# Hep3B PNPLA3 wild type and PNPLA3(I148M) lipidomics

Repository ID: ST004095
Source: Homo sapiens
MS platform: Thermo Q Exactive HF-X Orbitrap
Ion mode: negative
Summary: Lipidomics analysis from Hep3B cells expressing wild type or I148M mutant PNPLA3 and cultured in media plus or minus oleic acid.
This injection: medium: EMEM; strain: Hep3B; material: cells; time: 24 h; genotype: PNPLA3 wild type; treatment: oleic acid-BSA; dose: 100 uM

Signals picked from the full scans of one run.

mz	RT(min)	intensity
229.905	19.23	7.1e4
300.920	19.23	4.2e4
691.697	19.23	4.2e4
579.572	19.24	1.8e5
584.533	19.24	1.2e5
1543.969	19.24	6.0e4
1558.928	19.24	3.7e4
565.556	19.26	2.4e5
611.561	19.27	1.8e5
725.494	19.27	1.6e5
481.332	19.27	9.8e4
862.685	19.27	7.0e4
221.154	19.27	6.0e4
1677.937	19.27	4.5e4
557.502	19.27	4.1e4
696.658	19.27	3.9e4
625.577	19.27	3.8e4
1541.963	19.29	1.4e5
1609.951	19.29	8.0e4
227.092	19.29	6.2e4
1294.124	19.29	5.6e4
582.531	19.29	4.6e4
1388.965	19.29	3.9e4
1413.979	19.32	1.3e5
566.560	19.33	9.5e4
1387.963	19.35	4.2e4
1414.983	19.36	1.3e5
1479.012	19.38	1.6e5
248.972	19.39	3.5e5
1439.995	19.39	2.1e5
214.411	19.39	7.1e4
656.885	19.41	7.1e4
462.322	19.41	4.5e4
248.889	19.42	1.0e5
848.772	19.42	5.3e4
1461.976	19.42	4.7e4
386.939	19.42	3.7e4
504.936	19.44	1.1e5
822.756	19.44	6.2e4
702.587	19.48	7.6e4
1466.010	19.48	5.1e4
1592.375	19.50	5.4e4
1491.952	19.53	4.4e4
1063.862	19.53	4.3e4
811.581	19.53	3.9e4
995.876	19.54	1.6e5
1375.963	19.56	1.6e5
757.646	19.56	4.5e4
277.144	19.56	4.5e4
795.635	19.56	4.0e4
1449.976	19.57	3.5e5
1517.962	19.57	9.7e4
667.623	19.57	8.4e4
1585.949	19.57	6.2e4
1294.123	19.57	6.0e4
761.604	19.57	3.9e4
1653.936	19.57	3.8e4
555.498	19.59	3.2e5
513.451	19.59	1.0e5
569.514	19.59	6.9e4
1492.955	19.59	5.3e4
1013.826	19.59	5.0e4
593.588	19.60	1.7e5
713.495	19.60	9.9e4
1544.982	19.60	9.5e4
457.388	19.60	7.3e4
542.486	19.60	4.8e4
293.176	19.62	3.0e5
583.530	19.62	2.7e5
1611.964	19.62	7.0e4
1679.955	19.62	3.8e4
639.593	19.63	1.2e5
696.657	19.63	4.0e4
726.502	19.64	1.3e5
1543.978	19.64	1.0e5
1545.986	19.64	5.4e4
713.996	19.66	9.1e4
401.925	19.66	5.2e4
226.985	19.66	4.2e4
306.919	19.67	1.5e5
356.144	19.67	4.2e4
1502.000	19.67	3.8e4
848.771	19.69	3.0e5
430.069	19.69	1.2e5
348.954	19.69	1.2e5
216.879	19.69	1.0e5
1481.028	19.69	1.0e5
302.831	19.69	4.0e4
460.118	19.69	3.8e4
249.033	19.70	2.2e5
286.027	19.70	2.1e5
222.878	19.70	1.6e5
332.922	19.70	1.5e5
214.410	19.70	9.9e4
248.980	19.70	9.9e4
248.936	19.70	9.2e4
333.938	19.70	7.1e4
404.929	19.70	6.9e4
506.981	19.70	5.2e4
290.865	19.70	5.0e4
225.007	19.70	4.1e4
248.713	19.70	4.1e4
359.071	19.72	8.1e4
1416.999	19.72	7.3e4
308.916	19.72	5.9e4
265.950	19.72	5.1e4
372.901	19.72	4.9e4
876.801	19.72	4.8e4
873.719	19.72	4.5e4
874.786	19.72	4.2e4
249.036	19.73	1.3e5
396.967	19.73	5.9e4
328.980	19.73	4.7e4
303.913	19.73	4.2e4
371.044	19.73	4.0e4
248.892	19.75	1.6e5
374.906	19.75	1.1e5
236.105	19.75	7.1e4
1444.016	19.75	6.4e4
300.902	19.75	4.7e4
328.903	19.75	4.5e4
334.997	19.76	1.5e5
400.909	19.76	1.4e5
1442.009	19.76	1.2e5
464.955	19.76	5.9e4
430.928	19.76	5.2e4
240.928	19.76	4.9e4
396.891	19.76	3.9e4
387.102	19.76	3.8e4
440.889	19.76	3.8e4
378.918	19.78	3.3e5
248.984	19.78	9.2e4
407.168	19.78	8.9e4
1415.993	19.78	8.3e4
949.750	19.78	6.6e4
266.932	19.78	5.6e4
469.913	19.78	3.9e4
605.587	19.78	3.8e4
439.888	19.78	3.7e4
556.880	19.79	5.9e4
498.153	19.79	5.4e4
572.924	19.79	4.0e4
566.902	19.79	3.8e4
504.865	19.79	3.7e4
248.948	19.81	2.2e5
1443.013	19.81	1.1e5
472.916	19.81	4.3e4
1418.001	19.81	3.9e4
1468.023	19.81	3.9e4
674.934	19.81	3.8e4
269.212	19.81	3.7e4
446.905	19.82	2.1e5
248.885	19.82	1.9e5
249.029	19.82	1.9e5
1294.123	19.82	1.1e5
250.108	19.82	1.1e5
247.820	19.82	1.0e5
468.896	19.82	9.8e4
248.933	19.82	5.9e4
471.404	19.82	5.8e4
498.917	19.82	5.6e4
488.893	19.82	4.8e4
581.137	19.82	4.7e4
604.871	19.82	4.0e4
274.976	19.84	1.7e5
514.893	19.84	1.5e5
656.885	19.84	1.2e5
248.969	19.84	1.0e5
442.894	19.84	9.4e4
538.959	19.84	8.5e4
436.949	19.84	7.6e4
582.880	19.84	7.3e4
394.892	19.84	5.2e4
312.172	19.84	4.4e4
436.876	19.84	4.1e4
504.936	19.85	2.1e5
536.884	19.85	1.5e5
510.881	19.85	5.8e4
578.869	19.85	5.2e4
762.601	19.87	1.1e5
859.587	19.87	6.7e4
542.486	19.87	3.8e4
797.602	19.88	1.2e5
296.892	19.88	5.9e4
248.988	19.88	5.2e4
532.942	19.88	3.9e4
265.147	19.88	3.7e4
695.654	19.91	4.9e4
657.474	19.91	3.9e4
1478.007	19.94	2.1e5
218.877	19.94	7.3e4
221.878	19.94	7.2e4
1545.992	19.94	6.8e4
525.470	19.94	4.3e4
309.171	19.94	3.7e4
299.919	19.96	3.1e5
975.765	19.96	8.3e4
248.975	19.97	1.4e5
727.511	19.97	7.5e4
224.880	19.97	7.5e4
1519.979	19.97	5.5e4
462.880	19.97	4.9e4
1377.977	19.97	4.9e4
1479.011	19.99	1.8e5
954.849	19.99	6.3e4
294.179	19.99	6.2e4
1494.971	19.99	3.7e4
597.545	20.00	5.1e4
1546.997	20.00	5.0e4
714.503	20.00	4.5e4
1482.036	20.02	1.0e5
606.947	20.02	4.4e4
588.897	20.03	1.2e5
280.898	20.03	4.2e4
203.940	20.03	4.0e4
469.913	20.03	3.9e4
373.049	20.03	3.9e4
723.686	20.03	3.7e4
624.868	20.05	4.6e4
529.471	20.05	4.4e4
1613.980	20.05	4.1e4
793.628	20.06	9.6e4
763.604	20.06	3.9e4
813.597	20.08	2.1e5
797.602	20.08	1.4e5
859.587	20.08	7.0e4
678.685	20.08	3.9e4
688.958	20.08	3.7e4
656.885	20.09	1.0e5
640.595	20.09	5.9e4
297.059	20.09	4.5e4
273.980	20.09	4.2e4
604.871	20.09	4.1e4
578.869	20.09	3.7e4
470.972	20.11	9.3e4
559.439	20.11	6.7e4
453.926	20.11	4.4e4
330.036	20.11	4.3e4
410.951	20.11	4.2e4
1418.009	20.11	4.2e4
714.624	20.11	4.0e4
392.956	20.11	3.7e4
248.889	20.12	2.1e5
238.931	20.12	1.4e5
594.591	20.12	9.2e4
435.894	20.12	5.2e4
369.965	20.12	4.6e4
298.957	20.12	4.6e4
328.903	20.12	3.8e4
265.950	20.12	3.7e4
1444.024	20.12	3.6e4
402.984	20.14	1.5e5
952.768	20.14	1.3e5
942.850	20.14	7.8e4
625.577	20.14	4.2e4
226.971	20.14	4.1e4
460.118	20.14	4.0e4
773.641	20.14	4.0e4
226.985	20.14	3.9e4
265.937	20.14	3.9e4
204.970	20.15	1.8e5
357.011	20.15	7.0e4
486.423	20.15	4.5e4
240.928	20.15	4.2e4
371.044	20.15	4.1e4
250.964	20.16	3.2e5
220.877	20.16	1.3e5
304.914	20.16	8.6e4
330.993	20.16	5.6e4
231.985	20.16	4.5e4
356.144	20.16	3.8e4
951.765	20.18	1.9e5
977.781	20.18	1.4e5
362.941	20.18	1.3e5
925.750	20.18	1.2e5
266.932	20.18	6.0e4
953.772	20.18	4.8e4
429.150	20.18	4.5e4
228.963	20.19	4.0e4
239.092	20.21	7.4e4
257.052	20.21	5.6e4
856.763	20.23	6.1e4
217.000	20.23	4.1e4
336.941	20.24	1.0e5
215.004	20.24	6.8e4
207.088	20.24	5.8e4
849.719	20.25	2.2e5
242.176	20.25	6.6e4
891.721	20.25	5.3e4
299.026	20.25	4.4e4
226.966	20.27	2.7e5
225.007	20.27	1.1e5
1003.797	20.27	5.1e4
268.954	20.27	4.9e4
285.909	20.27	4.5e4
977.781	20.29	1.2e5
248.885	20.33	1.7e5
214.409	20.33	6.0e4
249.030	20.34	2.0e5
330.993	20.34	6.1e4
1484.053	20.34	5.5e4
636.638	20.34	5.0e4
328.980	20.34	4.3e4
248.948	20.36	2.7e5
334.997	20.36	1.8e5
238.931	20.36	1.6e5
468.896	20.36	1.0e5
1406.007	20.36	6.5e4
272.019	20.36	5.5e4
280.966	20.36	4.5e4
371.044	20.36	3.8e4
326.904	20.36	3.8e4
1478.006	20.36	3.6e4
400.909	20.38	1.6e5
607.603	20.38	1.5e5
240.928	20.38	4.6e4
514.454	20.38	4.4e4
383.353	20.38	4.2e4
583.530	20.39	2.2e5
1458.039	20.39	1.4e5
1432.024	20.39	1.3e5
514.893	20.39	1.2e5
204.940	20.39	8.4e4
957.868	20.39	8.3e4
956.864	20.39	7.6e4
541.483	20.39	7.5e4
367.960	20.39	7.5e4
333.938	20.39	7.3e4
797.602	20.39	6.7e4
386.939	20.39	6.7e4
953.782	20.39	6.6e4
762.602	20.39	6.1e4
357.011	20.39	5.9e4
446.905	20.41	1.9e5
588.897	20.41	1.2e5
374.906	20.41	1.2e5
735.581	20.41	1.1e5
430.069	20.41	8.5e4
248.988	20.41	7.4e4
407.168	20.41	6.6e4
376.903	20.41	5.8e4
296.892	20.41	5.3e4
453.926	20.41	5.1e4
744.598	20.41	5.0e4
298.957	20.41	4.4e4
265.147	20.41	4.4e4
443.062	20.41	4.2e4
610.561	20.41	3.8e4
248.936	20.42	9.1e4
538.959	20.42	8.0e4
430.929	20.42	6.5e4
510.881	20.42	5.3e4
401.925	20.42	4.7e4
306.919	20.43	1.8e5
635.634	20.43	1.3e5
500.438	20.43	1.1e5
569.514	20.43	6.0e4
1434.031	20.43	5.4e4
273.980	20.43	5.0e4
410.951	20.43	4.1e4
488.893	20.43	3.7e4
204.970	20.45	2.1e5
332.922	20.45	1.5e5
348.954	20.45	1.2e5
367.906	20.45	1.1e5
622.622	20.45	8.0e4
695.654	20.45	5.9e4
645.150	20.45	5.5e4
223.028	20.45	4.9e4
668.627	20.45	4.5e4
1012.874	20.45	4.4e4
297.059	20.45	4.4e4
431.030	20.45	4.4e4
247.812	20.45	3.8e4
326.187	20.45	3.8e4
267.010	20.47	1.7e5
457.388	20.47	6.1e4
308.916	20.47	5.9e4
371.901	20.47	5.0e4
472.917	20.47	4.5e4
396.967	20.48	4.8e4
506.982	20.48	3.8e4
250.108	20.50	1.3e5
247.820	20.50	1.1e5
248.927	20.50	6.7e4
440.889	20.50	4.7e4
473.282	20.50	4.4e4
299.259	20.50	4.2e4
398.372	20.50	4.1e4
302.828	20.50	3.9e4
529.472	20.50	3.7e4
378.918	20.51	3.3e5
248.974	20.51	1.8e5
219.878	20.51	1.0e5
214.413	20.51	8.9e4
248.984	20.51	8.8e4
435.894	20.51	5.5e4
368.889	20.51	4.8e4
372.901	20.51	4.0e4
462.322	20.51	3.9e4
